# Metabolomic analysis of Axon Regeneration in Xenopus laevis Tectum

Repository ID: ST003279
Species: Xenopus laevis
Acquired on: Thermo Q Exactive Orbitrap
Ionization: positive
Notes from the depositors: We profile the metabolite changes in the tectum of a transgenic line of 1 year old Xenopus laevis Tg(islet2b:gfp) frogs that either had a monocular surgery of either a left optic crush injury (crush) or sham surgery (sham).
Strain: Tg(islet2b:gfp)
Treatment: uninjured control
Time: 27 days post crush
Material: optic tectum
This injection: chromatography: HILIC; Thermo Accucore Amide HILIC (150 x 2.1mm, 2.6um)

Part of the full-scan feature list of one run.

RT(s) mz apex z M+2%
231 144.9818 1.7e5 - -
231 328.2316 1.6e5 - -
231 493.3117 1.6e5 - -
231 296.2421 1.6e5 - -
231 337.1451 1.6e5 - -
231 196.1438 1.6e5 - -
231 316.3199 1.6e5 - -
231 324.1499 1.6e5 1 -
231 250.2004 1.6e5 - -
231 343.2942 1.6e5 - -
231 155.1538 1.6e5 - -
231 183.1617 1.6e5 - -
231 368.4237 1.5e5 - -
231 148.0963 1.5e5 - -
231 248.2212 1.5e5 - -
231 520.3308 1.5e5 - -
231 380.2122 1.4e5 - -
231 212.1485 1.3e5 - -
231 136.1117 1.3e5 - -
231 331.2078 1.3e5 1 -
231 215.1247 1.3e5 - -
231 228.2315 1.3e5 - -
231 172.1690 1.2e5 - -
231 449.2336 1.2e5 - -
232 300.3250 1.4e6 1 -
232 282.3145 1.2e6 1 7
232 87.0920 1.2e6 1 -
232 167.1538 1.2e6 1 -
232 118.1225 8.9e5 - -
232 360.3611 8.1e5 1 -
232 105.1104 7.6e5 - -
232 233.2004 4.6e5 1 -
232 263.0880 4.2e5 1 -
232 346.3091 3.2e5 1 -
232 296.2937 3.1e5 - -
232 228.2678 2.7e5 1 -
232 277.1131 1.6e5 1 -
232 242.2833 1.6e5 - -
232 393.2079 1.6e5 - -
232 270.3144 1.4e5 - -
